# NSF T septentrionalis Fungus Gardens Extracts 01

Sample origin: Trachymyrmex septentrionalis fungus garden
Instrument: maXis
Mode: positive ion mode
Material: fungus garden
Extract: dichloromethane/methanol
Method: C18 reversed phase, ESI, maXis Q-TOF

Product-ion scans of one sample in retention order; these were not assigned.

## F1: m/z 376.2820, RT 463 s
| n | peak_mz | RelativeIntensity |
| --- | --- | --- |
| 1 | 376.2794 | 999 |
| 2 | 323.2707 | 276 |
| 3 | 250.0764 | 260 |
| 4 | 293.2695 | 219 |
| 5 | 313.2115 | 204 |
| 6 | 293.1951 | 196 |
| 7 | 343.2463 | 182 |
| 8 | 358.1834 | 182 |
| 9 | 349.2310 | 156 |
| 10 | 181.0992 | 141 |

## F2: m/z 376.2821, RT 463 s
| n | peak_mz | RelativeIntensity |
| --- | --- | --- |
| 1 | 376.2771 | 999 |
| 2 | 313.2079 | 140 |
| 3 | 276.0818 | 139 |
| 4 | 350.2269 | 117 |
| 5 | 268.1591 | 116 |
| 6 | 274.1614 | 115 |
| 7 | 374.2090 | 114 |
| 8 | 295.1886 | 108 |
| 9 | 344.2185 | 103 |
| 10 | 354.1481 | 102 |

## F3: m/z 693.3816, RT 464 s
| n | peak_mz | RelativeIntensity |
| --- | --- | --- |
| 1 | 693.3823 | 999 |
| 2 | 690.4208 | 106 |
| 3 | 410.2554 | 69 |
| 4 | 392.2471 | 68 |
| 5 | 691.4467 | 66 |
| 6 | 292.2274 | 52 |
| 7 | 691.3604 | 45 |
| 8 | 291.2100 | 42 |
| 9 | 294.2505 | 36 |
| 10 | 376.2923 | 33 |

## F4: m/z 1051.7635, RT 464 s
| n | peak_mz | RelativeIntensity |
| --- | --- | --- |
| 1 | 405.2390 | 999 |
| 2 | 698.4628 | 524 |
| 3 | 693.4219 | 504 |
| 4 | 468.3077 | 476 |
| 5 | 680.4518 | 436 |
| 6 | 256.1255 | 384 |
| 7 | 567.3826 | 343 |
| 8 | 392.2471 | 342 |
| 9 | 568.3744 | 340 |
| 10 | 549.3736 | 318 |

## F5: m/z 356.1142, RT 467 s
| n | peak_mz | RelativeIntensity |
| --- | --- | --- |
| 1 | 356.1184 | 999 |
| 2 | 300.0498 | 524 |
| 3 | 189.1256 | 270 |
| 4 | 353.3638 | 255 |
| 5 | 265.0659 | 232 |
| 6 | 194.0103 | 227 |
| 7 | 191.1353 | 206 |
| 8 | 205.1396 | 172 |
| 9 | 171.0934 | 166 |
| 10 | 296.2267 | 154 |

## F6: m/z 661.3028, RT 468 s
| n | peak_mz | RelativeIntensity |
| --- | --- | --- |
| 1 | 661.3030 | 999 |
| 2 | 605.2375 | 116 |
| 3 | 455.1381 | 76 |
| 4 | 376.2820 | 46 |
| 5 | 606.2509 | 34 |
| 6 | 307.2010 | 19 |
| 7 | 311.3006 | 14 |
| 8 | 377.2859 | 13 |
| 9 | 613.3239 | 11 |
| 10 | 308.2035 | 11 |

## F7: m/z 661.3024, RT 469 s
| n | peak_mz | RelativeIntensity |
| --- | --- | --- |
| 1 | 661.3042 | 999 |
| 2 | 605.2402 | 154 |
| 3 | 455.1363 | 109 |
| 4 | 376.2807 | 95 |
| 5 | 307.2024 | 67 |
| 6 | 364.2840 | 59 |
| 7 | 377.2892 | 45 |
| 8 | 561.4813 | 43 |
| 9 | 606.2345 | 38 |
| 10 | 195.0901 | 32 |

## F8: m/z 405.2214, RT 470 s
| n | peak_mz | RelativeIntensity |
| --- | --- | --- |
| 1 | 327.1731 | 999 |
| 2 | 249.1275 | 970 |
| 3 | 328.1794 | 217 |
| 4 | 250.1310 | 202 |
| 5 | 223.1079 | 79 |
| 6 | 216.0933 | 70 |
| 7 | 405.2232 | 62 |
| 8 | 221.1358 | 58 |
| 9 | 329.1903 | 56 |
| 10 | 181.1050 | 48 |

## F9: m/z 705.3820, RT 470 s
| n | peak_mz | RelativeIntensity |
| --- | --- | --- |
| 1 | 705.3824 | 999 |
| 2 | 311.2924 | 74 |
| 3 | 312.2967 | 19 |
| 4 | 561.4998 | 18 |
| 5 | 625.3159 | 18 |
| 6 | 626.3083 | 12 |
| 7 | 309.2776 | 10 |
| 8 | 192.8438 | 9 |
| 9 | 674.6909 | 9 |
| 10 | 283.2610 | 9 |

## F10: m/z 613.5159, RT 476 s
| n | peak_mz | RelativeIntensity |
| --- | --- | --- |
| 1 | 553.4921 | 999 |
| 2 | 613.5147 | 915 |
| 3 | 554.4952 | 369 |
| 4 | 535.4825 | 196 |
| 5 | 359.2891 | 172 |
| 6 | 370.2978 | 107 |
| 7 | 555.4984 | 102 |
| 8 | 341.2808 | 98 |
| 9 | 236.2367 | 95 |
| 10 | 281.2598 | 88 |

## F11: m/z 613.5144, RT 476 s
| n | peak_mz | RelativeIntensity |
| --- | --- | --- |
| 1 | 553.4913 | 999 |
| 2 | 613.5123 | 667 |
| 3 | 554.4962 | 307 |
| 4 | 535.4844 | 173 |
| 5 | 359.2899 | 119 |
| 6 | 555.4958 | 97 |
| 7 | 299.2675 | 95 |
| 8 | 370.2953 | 78 |
| 9 | 236.2363 | 78 |
| 10 | 311.2947 | 64 |

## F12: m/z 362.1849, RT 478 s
| n | peak_mz | RelativeIntensity |
| --- | --- | --- |
| 1 | 285.0978 | 999 |
| 2 | 362.1805 | 776 |
| 3 | 303.1095 | 665 |
| 4 | 207.0734 | 517 |
| 5 | 257.1204 | 354 |
| 6 | 298.1630 | 343 |
| 7 | 248.1208 | 303 |
| 8 | 226.2080 | 224 |
| 9 | 299.1660 | 177 |
| 10 | 360.3733 | 167 |

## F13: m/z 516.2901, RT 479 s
| n | peak_mz | RelativeIntensity |
| --- | --- | --- |
| 1 | 434.2119 | 999 |
| 2 | 516.2896 | 229 |
| 3 | 435.2134 | 219 |
| 4 | 330.1520 | 74 |
| 5 | 436.2200 | 40 |
| 6 | 331.1500 | 37 |
| 7 | 225.1272 | 35 |
| 8 | 329.1378 | 33 |
| 9 | 356.1653 | 31 |
| 10 | 406.2113 | 21 |

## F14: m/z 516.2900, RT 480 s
| n | peak_mz | RelativeIntensity |
| --- | --- | --- |
| 1 | 434.2094 | 999 |
| 2 | 516.2868 | 348 |
| 3 | 435.2162 | 346 |
| 4 | 330.1502 | 83 |
| 5 | 406.2202 | 35 |
| 6 | 329.1393 | 34 |
| 7 | 331.1510 | 31 |
| 8 | 356.1663 | 30 |
| 9 | 266.0571 | 21 |
| 10 | 514.4449 | 20 |

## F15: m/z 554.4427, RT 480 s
| n | peak_mz | RelativeIntensity |
| --- | --- | --- |
| 1 | 340.3201 | 999 |
| 2 | 341.3241 | 199 |
| 3 | 283.2591 | 174 |
| 4 | 554.4455 | 63 |
| 5 | 329.2437 | 48 |
| 6 | 473.3511 | 37 |
| 7 | 284.2647 | 33 |
| 8 | 471.3711 | 31 |
| 9 | 342.3274 | 29 |
| 10 | 478.7764 | 28 |

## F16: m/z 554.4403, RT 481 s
| n | peak_mz | RelativeIntensity |
| --- | --- | --- |
| 1 | 340.3200 | 999 |
| 2 | 283.2612 | 456 |
| 3 | 341.3215 | 226 |
| 4 | 284.2664 | 174 |
| 5 | 342.3283 | 105 |
| 6 | 471.3656 | 78 |
| 7 | 231.1800 | 62 |
| 8 | 245.0966 | 54 |
| 9 | 299.1999 | 48 |
| 10 | 335.2406 | 48 |

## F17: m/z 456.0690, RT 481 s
| n | peak_mz | RelativeIntensity |
| --- | --- | --- |
| 1 | 289.0821 | 999 |
| 2 | 207.0047 | 951 |
| 3 | 272.0558 | 326 |
| 4 | 255.0943 | 263 |
| 5 | 179.9941 | 227 |
| 6 | 290.0886 | 215 |
| 7 | 191.9926 | 159 |
| 8 | 256.1002 | 131 |
| 9 | 180.9990 | 120 |
| 10 | 257.1093 | 110 |

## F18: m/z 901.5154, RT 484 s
| n | peak_mz | RelativeIntensity |
| --- | --- | --- |
| 1 | 401.2176 | 999 |
| 2 | 445.2423 | 761 |
| 3 | 255.1599 | 646 |
| 4 | 483.2962 | 633 |
| 5 | 901.5171 | 587 |
| 6 | 217.1081 | 528 |
| 7 | 211.1336 | 528 |
| 8 | 629.3513 | 509 |
| 9 | 673.3786 | 362 |
| 10 | 229.1428 | 358 |

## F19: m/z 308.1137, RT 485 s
| n | peak_mz | RelativeIntensity |
| --- | --- | --- |
| 1 | 167.9931 | 999 |
| 2 | 260.2452 | 595 |
| 3 | 230.0955 | 340 |
| 4 | 202.0776 | 309 |
| 5 | 169.9897 | 258 |
| 6 | 190.1643 | 237 |
| 7 | 203.0853 | 205 |
| 8 | 203.1738 | 201 |
| 9 | 166.9845 | 168 |
| 10 | 270.2231 | 157 |

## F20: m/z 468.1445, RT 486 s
| n | peak_mz | RelativeIntensity |
| --- | --- | --- |
| 1 | 364.0818 | 999 |
| 2 | 468.1433 | 636 |
| 3 | 368.3507 | 342 |
| 4 | 365.0857 | 259 |
| 5 | 311.2937 | 164 |
| 6 | 390.0962 | 134 |
| 7 | 287.1422 | 132 |
| 8 | 260.0207 | 103 |
| 9 | 286.0345 | 92 |
| 10 | 366.0767 | 84 |

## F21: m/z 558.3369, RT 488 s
| n | peak_mz | RelativeIntensity |
| --- | --- | --- |
| 1 | 343.2059 | 999 |
| 2 | 239.1427 | 932 |
| 3 | 523.2436 | 345 |
| 4 | 240.1481 | 307 |
| 5 | 556.3985 | 125 |
| 6 | 344.2130 | 115 |
| 7 | 388.3067 | 114 |
| 8 | 524.2500 | 109 |
| 9 | 319.1954 | 108 |
| 10 | 223.1228 | 106 |

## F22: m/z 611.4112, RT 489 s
| n | peak_mz | RelativeIntensity |
| --- | --- | --- |
| 1 | 611.4136 | 999 |
| 2 | 284.2650 | 163 |
| 3 | 305.2448 | 95 |
| 4 | 283.2648 | 92 |
| 5 | 259.2414 | 75 |
| 6 | 223.0922 | 69 |
| 7 | 591.2728 | 64 |
| 8 | 239.1417 | 60 |
| 9 | 539.4695 | 60 |
| 10 | 424.1714 | 60 |

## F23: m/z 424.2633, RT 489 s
| n | peak_mz | RelativeIntensity |
| --- | --- | --- |
| 1 | 251.1435 | 999 |
| 2 | 223.1097 | 213 |
| 3 | 252.1450 | 191 |
| 4 | 301.1584 | 188 |
| 5 | 329.1925 | 180 |
| 6 | 225.1266 | 151 |
| 7 | 302.1569 | 55 |
| 8 | 193.0800 | 46 |
| 9 | 313.1584 | 40 |
| 10 | 224.1118 | 36 |

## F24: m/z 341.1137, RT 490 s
| n | peak_mz | RelativeIntensity |
| --- | --- | --- |
| 1 | 259.0354 | 999 |
| 2 | 260.0367 | 226 |
| 3 | 261.0343 | 147 |
| 4 | 226.0549 | 137 |
| 5 | 206.1029 | 43 |
| 6 | 219.0976 | 26 |
| 7 | 175.1353 | 23 |
| 8 | 256.2603 | 23 |
| 9 | 175.1727 | 23 |
| 10 | 339.1477 | 19 |

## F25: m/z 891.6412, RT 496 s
| n | peak_mz | RelativeIntensity |
| --- | --- | --- |
| 1 | 382.3108 | 999 |
| 2 | 383.3142 | 301 |
| 3 | 283.2635 | 218 |
| 4 | 191.1427 | 93 |
| 5 | 343.2083 | 72 |
| 6 | 284.2673 | 63 |
| 7 | 510.3378 | 48 |
| 8 | 691.3144 | 25 |
| 9 | 754.7606 | 19 |
| 10 | 506.2170 | 15 |

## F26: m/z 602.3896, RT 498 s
| n | peak_mz | RelativeIntensity |
| --- | --- | --- |
| 1 | 585.3660 | 999 |
| 2 | 239.1439 | 633 |
| 3 | 413.2163 | 455 |
| 4 | 414.2170 | 373 |
| 5 | 431.2321 | 255 |
| 6 | 435.2361 | 254 |
| 7 | 359.1868 | 149 |
| 8 | 237.1327 | 147 |
| 9 | 312.7638 | 144 |
| 10 | 225.0873 | 122 |

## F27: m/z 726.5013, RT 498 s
| n | peak_mz | RelativeIntensity |
| --- | --- | --- |
| 1 | 322.2776 | 999 |
| 2 | 478.3235 | 979 |
| 3 | 409.3062 | 676 |
| 4 | 496.3352 | 658 |
| 5 | 340.2820 | 561 |
| 6 | 256.1263 | 516 |
| 7 | 460.3179 | 490 |
| 8 | 391.3000 | 321 |
| 9 | 577.3915 | 321 |
| 10 | 240.0954 | 294 |

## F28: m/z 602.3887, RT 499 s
| n | peak_mz | RelativeIntensity |
| --- | --- | --- |
| 1 | 413.2170 | 999 |
| 2 | 239.1436 | 939 |
| 3 | 585.3597 | 685 |
| 4 | 586.3616 | 387 |
| 5 | 357.1870 | 268 |
| 6 | 291.1345 | 228 |
| 7 | 414.2145 | 218 |
| 8 | 229.1491 | 200 |
| 9 | 231.0996 | 182 |
| 10 | 180.0401 | 173 |

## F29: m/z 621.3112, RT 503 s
| n | peak_mz | RelativeIntensity |
| --- | --- | --- |
| 1 | 621.3102 | 999 |
| 2 | 565.2462 | 130 |
| 3 | 433.1539 | 128 |
| 4 | 566.2485 | 30 |
| 5 | 509.1816 | 13 |
| 6 | 253.1342 | 12 |
| 7 | 434.1507 | 12 |
| 8 | 351.1669 | 11 |
| 9 | 227.0470 | 10 |
| 10 | 567.2430 | 8 |

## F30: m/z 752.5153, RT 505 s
| n | peak_mz | RelativeIntensity |
| --- | --- | --- |
| 1 | 348.2896 | 999 |
| 2 | 256.1289 | 874 |
| 3 | 504.3430 | 606 |
| 4 | 486.3326 | 574 |
| 5 | 349.2939 | 543 |
| 6 | 417.3123 | 525 |
| 7 | 522.3544 | 480 |
| 8 | 366.3001 | 392 |
| 9 | 435.3186 | 360 |
| 10 | 231.1687 | 356 |

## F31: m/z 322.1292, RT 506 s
| n | peak_mz | RelativeIntensity |
| --- | --- | --- |
| 1 | 322.1281 | 999 |
| 2 | 167.9945 | 621 |
| 3 | 196.1332 | 105 |
| 4 | 243.8975 | 104 |
| 5 | 205.2013 | 85 |
| 6 | 168.9860 | 77 |
| 7 | 263.2429 | 74 |
| 8 | 292.1332 | 65 |
| 9 | 320.2378 | 65 |
| 10 | 304.1266 | 46 |

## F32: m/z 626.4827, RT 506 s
| n | peak_mz | RelativeIntensity |
| --- | --- | --- |
| 1 | 283.2633 | 999 |
| 2 | 553.4949 | 208 |
| 3 | 284.2656 | 129 |
| 4 | 477.2791 | 124 |
| 5 | 285.2698 | 82 |
| 6 | 624.2660 | 67 |
| 7 | 370.2933 | 46 |
| 8 | 624.3074 | 42 |
| 9 | 391.1983 | 39 |
| 10 | 313.2044 | 35 |

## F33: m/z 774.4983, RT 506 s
| n | peak_mz | RelativeIntensity |
| --- | --- | --- |
| 1 | 774.4993 | 999 |
| 2 | 184.0725 | 139 |
| 3 | 661.4180 | 79 |
| 4 | 575.5081 | 66 |
| 5 | 589.5086 | 52 |
| 6 | 427.2213 | 49 |
| 7 | 771.4693 | 46 |
| 8 | 693.9865 | 39 |
| 9 | 748.3582 | 39 |
| 10 | 691.3143 | 37 |

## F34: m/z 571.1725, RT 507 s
| n | peak_mz | RelativeIntensity |
| --- | --- | --- |
| 1 | 571.1718 | 999 |
| 2 | 404.1850 | 444 |
| 3 | 569.5321 | 426 |
| 4 | 399.0252 | 383 |
| 5 | 331.2160 | 130 |
| 6 | 400.0291 | 120 |
| 7 | 377.0453 | 104 |
| 8 | 405.1871 | 97 |
| 9 | 333.2461 | 91 |
| 10 | 317.2457 | 75 |

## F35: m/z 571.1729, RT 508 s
| n | peak_mz | RelativeIntensity |
| --- | --- | --- |
| 1 | 569.5305 | 999 |
| 2 | 571.1717 | 610 |
| 3 | 404.1841 | 226 |
| 4 | 399.0240 | 137 |
| 5 | 317.2485 | 116 |
| 6 | 331.2118 | 114 |
| 7 | 377.0460 | 106 |
| 8 | 331.2986 | 86 |
| 9 | 313.1960 | 62 |
| 10 | 552.5270 | 62 |

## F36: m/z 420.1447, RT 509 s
| n | peak_mz | RelativeIntensity |
| --- | --- | --- |
| 1 | 364.0822 | 999 |
| 2 | 253.1569 | 812 |
| 3 | 316.0835 | 679 |
| 4 | 260.0205 | 452 |
| 5 | 420.1443 | 275 |
| 6 | 239.1420 | 239 |
| 7 | 254.1608 | 218 |
| 8 | 365.0879 | 168 |
| 9 | 366.0917 | 99 |
| 10 | 197.1004 | 98 |

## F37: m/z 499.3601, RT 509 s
| n | peak_mz | RelativeIntensity |
| --- | --- | --- |
| 1 | 499.3603 | 999 |
| 2 | 247.2096 | 36 |
| 3 | 223.0978 | 13 |
| 4 | 335.2224 | 13 |
| 5 | 223.0580 | 12 |
| 6 | 207.0247 | 12 |
| 7 | 344.2206 | 11 |
| 8 | 423.3294 | 11 |
| 9 | 261.2123 | 10 |
| 10 | 284.2705 | 10 |

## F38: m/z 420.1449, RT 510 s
| n | peak_mz | RelativeIntensity |
| --- | --- | --- |
| 1 | 364.0814 | 999 |
| 2 | 253.1598 | 718 |
| 3 | 316.0806 | 646 |
| 4 | 420.1450 | 482 |
| 5 | 260.0206 | 418 |
| 6 | 254.1626 | 291 |
| 7 | 228.2315 | 225 |
| 8 | 225.1627 | 165 |
| 9 | 292.1142 | 148 |
| 10 | 365.0900 | 132 |

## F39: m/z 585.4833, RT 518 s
| n | peak_mz | RelativeIntensity |
| --- | --- | --- |
| 1 | 368.3516 | 999 |
| 2 | 357.2722 | 988 |
| 3 | 321.2560 | 695 |
| 4 | 585.4871 | 686 |
| 5 | 369.3510 | 578 |
| 6 | 385.3080 | 551 |
| 7 | 349.2802 | 538 |
| 8 | 339.2623 | 519 |
| 9 | 375.2845 | 457 |
| 10 | 207.1752 | 363 |

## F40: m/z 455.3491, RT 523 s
| n | peak_mz | RelativeIntensity |
| --- | --- | --- |
| 1 | 455.3474 | 999 |
| 2 | 437.3479 | 179 |
| 3 | 186.1307 | 152 |
| 4 | 199.0861 | 151 |
| 5 | 438.3450 | 149 |
| 6 | 353.2518 | 115 |
| 7 | 295.1302 | 111 |
| 8 | 250.1298 | 100 |
| 9 | 207.1864 | 92 |
| 10 | 177.1630 | 85 |

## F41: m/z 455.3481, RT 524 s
| n | peak_mz | RelativeIntensity |
| --- | --- | --- |
| 1 | 455.3487 | 999 |
| 2 | 415.2339 | 266 |
| 3 | 243.2113 | 215 |
| 4 | 368.3162 | 205 |
| 5 | 327.2368 | 184 |
| 6 | 396.3147 | 184 |
| 7 | 218.1953 | 180 |
| 8 | 237.1239 | 166 |
| 9 | 283.2825 | 141 |
| 10 | 356.2209 | 139 |

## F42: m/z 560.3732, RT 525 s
| n | peak_mz | RelativeIntensity |
| --- | --- | --- |
| 1 | 173.1337 | 999 |
| 2 | 185.1356 | 501 |
| 3 | 278.1746 | 437 |
| 4 | 174.1318 | 309 |
| 5 | 479.1206 | 273 |
| 6 | 196.0987 | 170 |
| 7 | 496.4004 | 141 |
| 8 | 324.1758 | 128 |
| 9 | 311.3097 | 127 |
| 10 | 311.1657 | 114 |

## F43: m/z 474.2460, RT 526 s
| n | peak_mz | RelativeIntensity |
| --- | --- | --- |
| 1 | 418.1834 | 999 |
| 2 | 474.2452 | 807 |
| 3 | 191.1428 | 777 |
| 4 | 419.1886 | 218 |
| 5 | 192.1451 | 177 |
| 6 | 173.1296 | 99 |
| 7 | 225.1305 | 70 |
| 8 | 420.1838 | 66 |
| 9 | 324.1461 | 61 |
| 10 | 284.1039 | 49 |

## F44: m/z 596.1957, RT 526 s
| n | peak_mz | RelativeIntensity |
| --- | --- | --- |
| 1 | 596.1946 | 999 |
| 2 | 446.0913 | 535 |
| 3 | 191.1420 | 527 |
| 4 | 540.1304 | 252 |
| 5 | 447.0918 | 176 |
| 6 | 383.2223 | 173 |
| 7 | 542.1318 | 88 |
| 8 | 337.2141 | 86 |
| 9 | 311.2925 | 77 |
| 10 | 297.2818 | 76 |

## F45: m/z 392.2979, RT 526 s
| n | peak_mz | RelativeIntensity |
| --- | --- | --- |
| 1 | 293.1960 | 999 |
| 2 | 181.1017 | 575 |
| 3 | 195.1189 | 220 |
| 4 | 183.0980 | 162 |
| 5 | 182.1065 | 155 |
| 6 | 313.1542 | 144 |
| 7 | 267.1790 | 129 |
| 8 | 224.1220 | 126 |
| 9 | 275.1811 | 103 |
| 10 | 175.0626 | 95 |

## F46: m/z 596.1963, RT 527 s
| n | peak_mz | RelativeIntensity |
| --- | --- | --- |
| 1 | 298.3069 | 999 |
| 2 | 191.1433 | 984 |
| 3 | 596.1966 | 944 |
| 4 | 540.1304 | 731 |
| 5 | 279.1709 | 419 |
| 6 | 239.1382 | 287 |
| 7 | 594.5837 | 261 |
| 8 | 383.2200 | 225 |
| 9 | 240.1529 | 221 |
| 10 | 192.1442 | 210 |

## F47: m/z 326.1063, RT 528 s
| n | peak_mz | RelativeIntensity |
| --- | --- | --- |
| 1 | 199.9653 | 999 |
| 2 | 242.2460 | 559 |
| 3 | 201.9609 | 206 |
| 4 | 243.2510 | 189 |
| 5 | 166.9867 | 97 |
| 6 | 324.3219 | 87 |
| 7 | 200.9662 | 84 |
| 8 | 168.9808 | 52 |
| 9 | 165.9749 | 50 |
| 10 | 324.2354 | 37 |

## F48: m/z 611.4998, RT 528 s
| n | peak_mz | RelativeIntensity |
| --- | --- | --- |
| 1 | 448.1370 | 999 |
| 2 | 311.2301 | 376 |
| 3 | 347.2538 | 316 |
| 4 | 329.2466 | 303 |
| 5 | 357.2740 | 228 |
| 6 | 375.2999 | 211 |
| 7 | 294.2076 | 206 |
| 8 | 340.2493 | 201 |
| 9 | 314.0621 | 199 |
| 10 | 312.2212 | 197 |

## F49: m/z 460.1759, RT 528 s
| n | peak_mz | RelativeIntensity |
| --- | --- | --- |
| 1 | 237.1265 | 999 |
| 2 | 356.1128 | 295 |
| 3 | 293.1920 | 212 |
| 4 | 238.1306 | 158 |
| 5 | 209.1333 | 142 |
| 6 | 222.1034 | 93 |
| 7 | 357.1223 | 82 |
| 8 | 460.1772 | 52 |
| 9 | 300.0504 | 52 |
| 10 | 279.1776 | 42 |

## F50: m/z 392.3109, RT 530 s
| n | peak_mz | RelativeIntensity |
| --- | --- | --- |
| 1 | 209.1344 | 999 |
| 2 | 392.3161 | 869 |
| 3 | 293.1936 | 338 |
| 4 | 210.1374 | 172 |
| 5 | 324.3298 | 129 |
| 6 | 211.1199 | 127 |
| 7 | 281.1044 | 119 |
| 8 | 279.2536 | 117 |
| 9 | 326.1357 | 107 |
| 10 | 225.1306 | 106 |

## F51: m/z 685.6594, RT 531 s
| n | peak_mz | RelativeIntensity |
| --- | --- | --- |
| 1 | 324.3256 | 999 |
| 2 | 362.3381 | 784 |
| 3 | 363.3487 | 257 |
| 4 | 325.3260 | 240 |
| 5 | 242.2443 | 230 |
| 6 | 647.5388 | 85 |
| 7 | 683.4276 | 81 |
| 8 | 682.5384 | 70 |
| 9 | 323.1512 | 67 |
| 10 | 509.3815 | 66 |

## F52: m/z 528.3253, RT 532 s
| n | peak_mz | RelativeIntensity |
| --- | --- | --- |
| 1 | 209.1315 | 999 |
| 2 | 362.0656 | 747 |
| 3 | 251.1392 | 548 |
| 4 | 446.2132 | 505 |
| 5 | 225.1248 | 494 |
| 6 | 223.1136 | 392 |
| 7 | 355.1975 | 375 |
| 8 | 329.1905 | 343 |
| 9 | 210.1359 | 303 |
| 10 | 209.1879 | 236 |

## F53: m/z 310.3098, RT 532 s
| n | peak_mz | RelativeIntensity |
| --- | --- | --- |
| 1 | 227.0665 | 999 |
| 2 | 310.3083 | 764 |
| 3 | 256.2632 | 587 |
| 4 | 268.2998 | 302 |
| 5 | 229.2448 | 183 |
| 6 | 228.0620 | 171 |
| 7 | 229.0554 | 151 |
| 8 | 254.1970 | 151 |
| 9 | 198.1933 | 134 |
| 10 | 214.1598 | 131 |

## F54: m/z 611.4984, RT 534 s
| n | peak_mz | RelativeIntensity |
| --- | --- | --- |
| 1 | 611.4941 | 999 |
| 2 | 383.2873 | 889 |
| 3 | 321.2555 | 684 |
| 4 | 385.3107 | 672 |
| 5 | 329.2446 | 659 |
| 6 | 357.2688 | 633 |
| 7 | 347.2668 | 576 |
| 8 | 295.2065 | 547 |
| 9 | 401.3009 | 519 |
| 10 | 447.2695 | 498 |

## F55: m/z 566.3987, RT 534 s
| n | peak_mz | RelativeIntensity |
| --- | --- | --- |
| 1 | 191.1437 | 999 |
| 2 | 239.1427 | 593 |
| 3 | 399.2664 | 586 |
| 4 | 351.2706 | 383 |
| 5 | 192.1478 | 344 |
| 6 | 240.1537 | 160 |
| 7 | 566.4052 | 150 |
| 8 | 352.2718 | 148 |
| 9 | 401.2523 | 147 |
| 10 | 390.7094 | 127 |

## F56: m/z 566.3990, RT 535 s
| n | peak_mz | RelativeIntensity |
| --- | --- | --- |
| 1 | 191.1442 | 999 |
| 2 | 239.1394 | 608 |
| 3 | 399.2675 | 579 |
| 4 | 351.2721 | 357 |
| 5 | 471.3203 | 247 |
| 6 | 192.1474 | 244 |
| 7 | 363.3412 | 191 |
| 8 | 337.2106 | 178 |
| 9 | 462.1537 | 175 |
| 10 | 444.1349 | 150 |

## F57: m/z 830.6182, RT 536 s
| n | peak_mz | RelativeIntensity |
| --- | --- | --- |
| 1 | 311.2947 | 999 |
| 2 | 312.2956 | 236 |
| 3 | 735.4987 | 71 |
| 4 | 827.9632 | 59 |
| 5 | 813.5012 | 58 |
| 6 | 736.5015 | 55 |
| 7 | 737.5161 | 50 |
| 8 | 641.3577 | 39 |
| 9 | 313.3030 | 30 |
| 10 | 438.1549 | 24 |

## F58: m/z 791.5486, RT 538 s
| n | peak_mz | RelativeIntensity |
| --- | --- | --- |
| 1 | 791.5505 | 999 |
| 2 | 311.2960 | 74 |
| 3 | 312.2970 | 68 |
| 4 | 184.0730 | 50 |
| 5 | 313.3010 | 28 |
| 6 | 185.0830 | 26 |
| 7 | 452.2867 | 19 |
| 8 | 215.1800 | 17 |
| 9 | 477.3398 | 17 |
| 10 | 199.1447 | 16 |

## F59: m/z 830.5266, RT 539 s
| n | peak_mz | RelativeIntensity |
| --- | --- | --- |
| 1 | 813.4940 | 999 |
| 2 | 641.3542 | 789 |
| 3 | 814.5016 | 529 |
| 4 | 413.2141 | 320 |
| 5 | 642.3544 | 308 |
| 6 | 659.3676 | 259 |
| 7 | 457.2810 | 199 |
| 8 | 643.3588 | 171 |
| 9 | 815.5073 | 149 |
| 10 | 827.9588 | 146 |

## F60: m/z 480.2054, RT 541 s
| n | peak_mz | RelativeIntensity |
| --- | --- | --- |
| 1 | 295.2089 | 999 |
| 2 | 313.2199 | 266 |
| 3 | 398.2179 | 192 |
| 4 | 225.1298 | 139 |
| 5 | 296.2125 | 124 |
| 6 | 273.1037 | 93 |
| 7 | 261.2222 | 47 |
| 8 | 213.1591 | 44 |
| 9 | 268.2272 | 39 |
| 10 | 207.1201 | 35 |

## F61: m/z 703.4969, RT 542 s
| n | peak_mz | RelativeIntensity |
| --- | --- | --- |
| 1 | 703.4962 | 999 |
| 2 | 184.0718 | 164 |
| 3 | 699.9821 | 71 |
| 4 | 646.2521 | 49 |
| 5 | 393.6701 | 44 |
| 6 | 700.4838 | 44 |
| 7 | 701.4689 | 40 |
| 8 | 684.1757 | 35 |
| 9 | 200.0975 | 34 |
| 10 | 582.2043 | 31 |

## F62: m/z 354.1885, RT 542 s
| n | peak_mz | RelativeIntensity |
| --- | --- | --- |
| 1 | 354.1875 | 999 |
| 2 | 228.0475 | 339 |
| 3 | 268.0782 | 81 |
| 4 | 269.0818 | 51 |
| 5 | 229.0511 | 39 |
| 6 | 315.0950 | 18 |
| 7 | 311.1299 | 18 |
| 8 | 283.1050 | 17 |
| 9 | 254.0715 | 14 |
| 10 | 316.1025 | 13 |

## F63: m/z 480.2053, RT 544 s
| n | peak_mz | RelativeIntensity |
| --- | --- | --- |
| 1 | 295.2089 | 999 |
| 2 | 313.2182 | 516 |
| 3 | 296.2140 | 140 |
| 4 | 277.2030 | 100 |
| 5 | 314.2239 | 80 |
| 6 | 261.2211 | 78 |
| 7 | 267.2138 | 77 |
| 8 | 211.1190 | 62 |
| 9 | 197.1331 | 53 |
| 10 | 279.2368 | 45 |

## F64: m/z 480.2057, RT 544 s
| n | peak_mz | RelativeIntensity |
| --- | --- | --- |
| 1 | 295.2077 | 999 |
| 2 | 313.2191 | 617 |
| 3 | 296.2142 | 415 |
| 4 | 211.1508 | 169 |
| 5 | 261.2218 | 141 |
| 6 | 211.1158 | 123 |
| 7 | 225.1280 | 100 |
| 8 | 267.2154 | 92 |
| 9 | 398.3059 | 83 |
| 10 | 198.1369 | 82 |

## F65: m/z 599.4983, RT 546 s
| n | peak_mz | RelativeIntensity |
| --- | --- | --- |
| 1 | 597.2985 | 999 |
| 2 | 597.5642 | 975 |
| 3 | 596.2928 | 927 |
| 4 | 335.2678 | 698 |
| 5 | 599.5013 | 638 |
| 6 | 371.2921 | 551 |
| 7 | 354.2623 | 477 |
| 8 | 389.2991 | 473 |
| 9 | 385.3002 | 453 |
| 10 | 368.2876 | 430 |

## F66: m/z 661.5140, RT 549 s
| n | peak_mz | RelativeIntensity |
| --- | --- | --- |
| 1 | 385.3056 | 999 |
| 2 | 338.3393 | 733 |
| 3 | 661.5098 | 620 |
| 4 | 403.3146 | 385 |
| 5 | 349.2856 | 301 |
| 6 | 386.3026 | 270 |
| 7 | 367.2934 | 229 |
| 8 | 339.2971 | 229 |
| 9 | 391.2996 | 220 |
| 10 | 368.2797 | 208 |

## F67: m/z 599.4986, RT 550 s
| n | peak_mz | RelativeIntensity |
| --- | --- | --- |
| 1 | 371.2903 | 999 |
| 2 | 354.2726 | 508 |
| 3 | 372.2899 | 351 |
| 4 | 211.2028 | 330 |
| 5 | 599.5059 | 326 |
| 6 | 385.3047 | 312 |
| 7 | 325.2816 | 310 |
| 8 | 368.2768 | 305 |
| 9 | 353.2805 | 290 |
| 10 | 339.3023 | 287 |

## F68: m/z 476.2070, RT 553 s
| n | peak_mz | RelativeIntensity |
| --- | --- | --- |
| 1 | 476.2079 | 999 |
| 2 | 420.1418 | 936 |
| 3 | 239.1429 | 708 |
| 4 | 364.3534 | 516 |
| 5 | 421.1475 | 426 |
| 6 | 364.0863 | 335 |
| 7 | 316.0821 | 306 |
| 8 | 240.1469 | 255 |
| 9 | 286.0334 | 238 |
| 10 | 260.0142 | 234 |

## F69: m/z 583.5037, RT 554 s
| n | peak_mz | RelativeIntensity |
| --- | --- | --- |
| 1 | 329.2796 | 999 |
| 2 | 283.0599 | 655 |
| 3 | 351.2982 | 302 |
| 4 | 266.2462 | 298 |
| 5 | 330.2850 | 255 |
| 6 | 300.2879 | 206 |
| 7 | 352.3093 | 146 |
| 8 | 283.2623 | 128 |
| 9 | 293.2656 | 120 |
| 10 | 311.2797 | 109 |

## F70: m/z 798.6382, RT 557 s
| n | peak_mz | RelativeIntensity |
| --- | --- | --- |
| 1 | 364.3566 | 999 |
| 2 | 365.3635 | 210 |
| 3 | 457.2703 | 104 |
| 4 | 458.2739 | 73 |
| 5 | 459.2840 | 61 |
| 6 | 282.2718 | 45 |
| 7 | 366.3683 | 43 |
| 8 | 184.0713 | 35 |
| 9 | 463.2736 | 25 |
| 10 | 795.5485 | 24 |

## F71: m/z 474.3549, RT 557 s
| n | peak_mz | RelativeIntensity |
| --- | --- | --- |
| 1 | 474.3540 | 999 |
| 2 | 362.2292 | 384 |
| 3 | 363.2324 | 152 |
| 4 | 309.2973 | 50 |
| 5 | 393.3780 | 49 |
| 6 | 184.0728 | 49 |
| 7 | 365.3592 | 43 |
| 8 | 364.3594 | 43 |
| 9 | 232.0947 | 42 |
| 10 | 170.0002 | 40 |

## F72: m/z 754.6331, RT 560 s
| n | peak_mz | RelativeIntensity |
| --- | --- | --- |
| 1 | 184.0725 | 999 |
| 2 | 364.3565 | 812 |
| 3 | 393.2960 | 451 |
| 4 | 365.3617 | 389 |
| 5 | 413.2693 | 167 |
| 6 | 711.9589 | 126 |
| 7 | 414.2672 | 113 |
| 8 | 713.9576 | 101 |
| 9 | 394.2994 | 99 |
| 10 | 386.3345 | 91 |

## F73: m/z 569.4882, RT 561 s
| n | peak_mz | RelativeIntensity |
| --- | --- | --- |
| 1 | 352.2882 | 999 |
| 2 | 351.3061 | 707 |
| 3 | 315.2654 | 411 |
| 4 | 323.2679 | 392 |
| 5 | 369.3147 | 332 |
| 6 | 341.2792 | 306 |
| 7 | 333.2921 | 274 |
| 8 | 387.3211 | 227 |
| 9 | 237.2172 | 212 |
| 10 | 370.2997 | 207 |

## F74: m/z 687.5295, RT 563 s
| n | peak_mz | RelativeIntensity |
| --- | --- | --- |
| 1 | 687.5306 | 999 |
| 2 | 411.3185 | 882 |
| 3 | 429.3328 | 779 |
| 4 | 423.2910 | 711 |
| 5 | 405.2726 | 675 |
| 6 | 684.5533 | 509 |
| 7 | 239.2341 | 425 |
| 8 | 684.5089 | 384 |
| 9 | 412.3303 | 382 |
| 10 | 594.3656 | 369 |

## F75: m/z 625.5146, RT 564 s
| n | peak_mz | RelativeIntensity |
| --- | --- | --- |
| 1 | 355.2954 | 999 |
| 2 | 371.2954 | 911 |
| 3 | 343.2601 | 851 |
| 4 | 390.3059 | 851 |
| 5 | 325.2806 | 779 |
| 6 | 372.2984 | 742 |
| 7 | 357.2728 | 722 |
| 8 | 417.3231 | 698 |
| 9 | 329.2431 | 686 |
| 10 | 278.1415 | 682 |

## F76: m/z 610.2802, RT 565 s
| n | peak_mz | RelativeIntensity |
| --- | --- | --- |
| 1 | 295.2054 | 999 |
| 2 | 296.2087 | 214 |
| 3 | 610.2791 | 168 |
| 4 | 356.1133 | 95 |
| 5 | 385.3052 | 66 |
| 6 | 443.2937 | 62 |
| 7 | 217.1586 | 59 |
| 8 | 554.2182 | 46 |
| 9 | 281.1536 | 45 |
| 10 | 403.3165 | 44 |

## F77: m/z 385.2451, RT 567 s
| n | peak_mz | RelativeIntensity |
| --- | --- | --- |
| 1 | 273.1199 | 999 |
| 2 | 385.2441 | 312 |
| 3 | 274.1200 | 115 |
| 4 | 275.1093 | 53 |
| 5 | 231.0989 | 36 |
| 6 | 246.0934 | 23 |
| 7 | 383.2057 | 23 |
| 8 | 277.9656 | 22 |
| 9 | 274.1576 | 21 |
| 10 | 287.1490 | 21 |

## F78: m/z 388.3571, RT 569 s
| n | peak_mz | RelativeIntensity |
| --- | --- | --- |
| 1 | 388.3542 | 999 |
| 2 | 284.2905 | 587 |
| 3 | 370.2796 | 217 |
| 4 | 219.1834 | 206 |
| 5 | 273.2638 | 187 |
| 6 | 205.1951 | 174 |
| 7 | 337.0234 | 164 |
| 8 | 285.1073 | 156 |
| 9 | 302.2883 | 143 |
| 10 | 386.3705 | 142 |

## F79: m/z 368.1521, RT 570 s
| n | peak_mz | RelativeIntensity |
| --- | --- | --- |
| 1 | 199.9656 | 999 |
| 2 | 201.9609 | 157 |
| 3 | 200.9687 | 107 |
| 4 | 284.2932 | 61 |
| 5 | 166.9838 | 26 |
| 6 | 168.9831 | 16 |
| 7 | 165.9782 | 16 |
| 8 | 366.3647 | 13 |
| 9 | 202.9617 | 12 |
| 10 | 366.4122 | 11 |

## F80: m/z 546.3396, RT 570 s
| n | peak_mz | RelativeIntensity |
| --- | --- | --- |
| 1 | 191.1440 | 999 |
| 2 | 206.0975 | 719 |
| 3 | 314.1612 | 284 |
| 4 | 546.3422 | 130 |
| 5 | 177.1573 | 127 |
| 6 | 207.1064 | 125 |
| 7 | 477.2810 | 110 |
| 8 | 265.0297 | 109 |
| 9 | 371.2034 | 107 |
| 10 | 233.0852 | 103 |

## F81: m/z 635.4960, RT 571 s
| n | peak_mz | RelativeIntensity |
| --- | --- | --- |
| 1 | 635.4963 | 999 |
| 2 | 381.2743 | 299 |
| 3 | 522.4171 | 231 |
| 4 | 633.4642 | 221 |
| 5 | 521.4288 | 221 |
| 6 | 223.1451 | 190 |
| 7 | 618.4686 | 181 |
| 8 | 353.2121 | 160 |
| 9 | 363.2628 | 158 |
| 10 | 423.2841 | 154 |

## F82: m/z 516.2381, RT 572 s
| n | peak_mz | RelativeIntensity |
| --- | --- | --- |
| 1 | 237.1258 | 999 |
| 2 | 293.1899 | 538 |
| 3 | 209.1311 | 376 |
| 4 | 412.1766 | 357 |
| 5 | 349.2551 | 324 |
| 6 | 279.1773 | 286 |
| 7 | 516.2366 | 278 |
| 8 | 294.1973 | 257 |
| 9 | 238.1288 | 242 |
| 10 | 404.1161 | 195 |

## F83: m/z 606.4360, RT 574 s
| n | peak_mz | RelativeIntensity |
| --- | --- | --- |
| 1 | 322.1647 | 999 |
| 2 | 276.1569 | 243 |
| 3 | 434.2923 | 234 |
| 4 | 304.1529 | 223 |
| 5 | 277.1624 | 140 |
| 6 | 323.1661 | 132 |
| 7 | 589.4604 | 112 |
| 8 | 546.4142 | 90 |
| 9 | 590.4606 | 88 |
| 10 | 547.4152 | 79 |

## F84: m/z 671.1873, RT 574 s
| n | peak_mz | RelativeIntensity |
| --- | --- | --- |
| 1 | 504.2024 | 999 |
| 2 | 505.2053 | 349 |
| 3 | 506.2073 | 104 |
| 4 | 191.1438 | 60 |
| 5 | 330.0994 | 58 |
| 6 | 295.2063 | 44 |
| 7 | 356.1115 | 43 |
| 8 | 448.1372 | 31 |
| 9 | 314.0660 | 30 |
| 10 | 575.5067 | 27 |

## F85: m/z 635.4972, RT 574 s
| n | peak_mz | RelativeIntensity |
| --- | --- | --- |
| 1 | 635.4985 | 999 |
| 2 | 633.4693 | 512 |
| 3 | 521.4201 | 271 |
| 4 | 495.4362 | 232 |
| 5 | 617.4873 | 183 |
| 6 | 619.4741 | 161 |
| 7 | 522.4138 | 125 |
| 8 | 465.3270 | 92 |
| 9 | 407.2876 | 91 |
| 10 | 618.4839 | 75 |

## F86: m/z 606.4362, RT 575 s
| n | peak_mz | RelativeIntensity |
| --- | --- | --- |
| 1 | 322.1647 | 999 |
| 2 | 276.1599 | 246 |
| 3 | 304.1534 | 192 |
| 4 | 434.2871 | 131 |
| 5 | 277.1621 | 124 |
| 6 | 323.1687 | 118 |
| 7 | 604.5895 | 116 |
| 8 | 227.1991 | 87 |
| 9 | 589.4597 | 82 |
| 10 | 590.4595 | 73 |

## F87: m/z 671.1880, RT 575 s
| n | peak_mz | RelativeIntensity |
| --- | --- | --- |
| 1 | 504.2032 | 999 |
| 2 | 505.2042 | 383 |
| 3 | 506.2037 | 115 |
| 4 | 295.2063 | 94 |
| 5 | 575.4996 | 85 |
| 6 | 296.2074 | 69 |
| 7 | 356.1132 | 65 |
| 8 | 399.2690 | 59 |
| 9 | 651.6101 | 58 |
| 10 | 330.0969 | 50 |

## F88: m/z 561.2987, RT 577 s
| n | peak_mz | RelativeIntensity |
| --- | --- | --- |
| 1 | 295.2086 | 999 |
| 2 | 282.2797 | 620 |
| 3 | 394.3135 | 547 |
| 4 | 310.3076 | 473 |
| 5 | 296.2139 | 356 |
| 6 | 377.1882 | 337 |
| 7 | 247.2048 | 335 |
| 8 | 177.1617 | 208 |
| 9 | 251.0484 | 205 |
| 10 | 189.1602 | 199 |

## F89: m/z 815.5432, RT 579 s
| n | peak_mz | RelativeIntensity |
| --- | --- | --- |
| 1 | 721.5157 | 999 |
| 2 | 722.5198 | 543 |
| 3 | 703.5063 | 147 |
| 4 | 723.5118 | 116 |
| 5 | 704.5098 | 87 |
| 6 | 815.5497 | 70 |
| 7 | 753.5437 | 64 |
| 8 | 213.0521 | 58 |
| 9 | 724.5244 | 51 |
| 10 | 813.5193 | 48 |

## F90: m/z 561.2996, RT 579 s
| n | peak_mz | RelativeIntensity |
| --- | --- | --- |
| 1 | 295.2098 | 999 |
| 2 | 394.3122 | 815 |
| 3 | 282.2801 | 347 |
| 4 | 251.0470 | 324 |
| 5 | 377.1870 | 247 |
| 6 | 296.2109 | 225 |
| 7 | 310.3101 | 170 |
| 8 | 197.1333 | 151 |
| 9 | 395.3092 | 130 |
| 10 | 312.2307 | 106 |

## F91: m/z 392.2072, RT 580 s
| n | peak_mz | RelativeIntensity |
| --- | --- | --- |
| 1 | 167.9933 | 999 |
| 2 | 392.2097 | 540 |
| 3 | 168.9921 | 131 |
| 4 | 168.0322 | 96 |
| 5 | 282.2155 | 68 |
| 6 | 169.9947 | 61 |
| 7 | 359.2276 | 54 |
| 8 | 309.2941 | 53 |
| 9 | 274.1612 | 53 |
| 10 | 318.1852 | 46 |

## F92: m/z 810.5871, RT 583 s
| n | peak_mz | RelativeIntensity |
| --- | --- | --- |
| 1 | 721.5140 | 999 |
| 2 | 233.0781 | 343 |
| 3 | 235.0986 | 215 |
| 4 | 219.0941 | 183 |
| 5 | 199.1458 | 174 |
| 6 | 703.5135 | 166 |
| 7 | 807.5250 | 156 |
| 8 | 184.0692 | 153 |
| 9 | 443.3295 | 151 |
| 10 | 322.2600 | 145 |

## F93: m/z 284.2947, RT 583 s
| n | peak_mz | RelativeIntensity |
| --- | --- | --- |
| 1 | 284.2962 | 999 |
| 2 | 223.0825 | 133 |
| 3 | 282.2782 | 128 |
| 4 | 240.1343 | 114 |
| 5 | 244.1108 | 102 |
| 6 | 246.9061 | 89 |
| 7 | 175.8608 | 88 |
| 8 | 282.2185 | 87 |
| 9 | 240.8770 | 75 |
| 10 | 200.1965 | 70 |

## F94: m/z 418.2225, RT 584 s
| n | peak_mz | RelativeIntensity |
| --- | --- | --- |
| 1 | 167.9932 | 999 |
| 2 | 418.2220 | 547 |
| 3 | 169.0018 | 196 |
| 4 | 416.4204 | 161 |
| 5 | 168.0237 | 97 |
| 6 | 169.9887 | 96 |
| 7 | 251.2453 | 62 |
| 8 | 263.0863 | 55 |
| 9 | 371.2477 | 55 |
| 10 | 177.1039 | 55 |

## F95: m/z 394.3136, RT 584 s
| n | peak_mz | RelativeIntensity |
| --- | --- | --- |
| 1 | 392.3877 | 999 |
| 2 | 310.3076 | 203 |
| 3 | 275.2738 | 190 |
| 4 | 293.2848 | 144 |
| 5 | 191.1762 | 59 |
| 6 | 254.2426 | 49 |
| 7 | 212.1989 | 42 |
| 8 | 311.3107 | 41 |
| 9 | 379.3136 | 35 |
| 10 | 227.2316 | 34 |

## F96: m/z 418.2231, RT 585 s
| n | peak_mz | RelativeIntensity |
| --- | --- | --- |
| 1 | 167.9930 | 999 |
| 2 | 418.2215 | 769 |
| 3 | 415.3658 | 150 |
| 4 | 168.0544 | 143 |
| 5 | 416.4230 | 126 |
| 6 | 169.9855 | 108 |
| 7 | 266.0938 | 107 |
| 8 | 273.2656 | 106 |
| 9 | 274.1435 | 104 |
| 10 | 217.1711 | 101 |

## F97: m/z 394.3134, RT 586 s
| n | peak_mz | RelativeIntensity |
| --- | --- | --- |
| 1 | 392.3874 | 999 |
| 2 | 310.3096 | 311 |
| 3 | 311.3109 | 181 |
| 4 | 275.2700 | 143 |
| 5 | 293.2847 | 107 |
| 6 | 294.2817 | 71 |
| 7 | 233.2238 | 56 |
| 8 | 205.1923 | 54 |
| 9 | 196.1703 | 50 |
| 10 | 268.2942 | 41 |

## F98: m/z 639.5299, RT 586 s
| n | peak_mz | RelativeIntensity |
| --- | --- | --- |
| 1 | 357.2733 | 999 |
| 2 | 639.5298 | 817 |
| 3 | 375.2885 | 639 |
| 4 | 385.3042 | 624 |
| 5 | 403.3148 | 437 |
| 6 | 349.2856 | 416 |
| 7 | 340.2500 | 345 |
| 8 | 321.2509 | 303 |
| 9 | 411.3228 | 286 |
| 10 | 358.2755 | 245 |

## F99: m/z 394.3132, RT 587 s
| n | peak_mz | RelativeIntensity |
| --- | --- | --- |
| 1 | 392.3868 | 999 |
| 2 | 310.3083 | 201 |
| 3 | 199.9648 | 92 |
| 4 | 311.3147 | 66 |
| 5 | 181.1627 | 61 |
| 6 | 293.2808 | 56 |
| 7 | 215.1832 | 55 |
| 8 | 294.2852 | 55 |
| 9 | 226.1239 | 52 |
| 10 | 392.2044 | 50 |

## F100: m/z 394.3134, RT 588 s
| n | peak_mz | RelativeIntensity |
| --- | --- | --- |
| 1 | 392.3878 | 999 |
| 2 | 199.9669 | 210 |
| 3 | 310.3084 | 187 |
| 4 | 275.2692 | 145 |
| 5 | 226.1334 | 113 |
| 6 | 167.9973 | 112 |
| 7 | 268.3065 | 97 |
| 8 | 311.3210 | 83 |
| 9 | 292.3059 | 77 |
| 10 | 391.3647 | 71 |
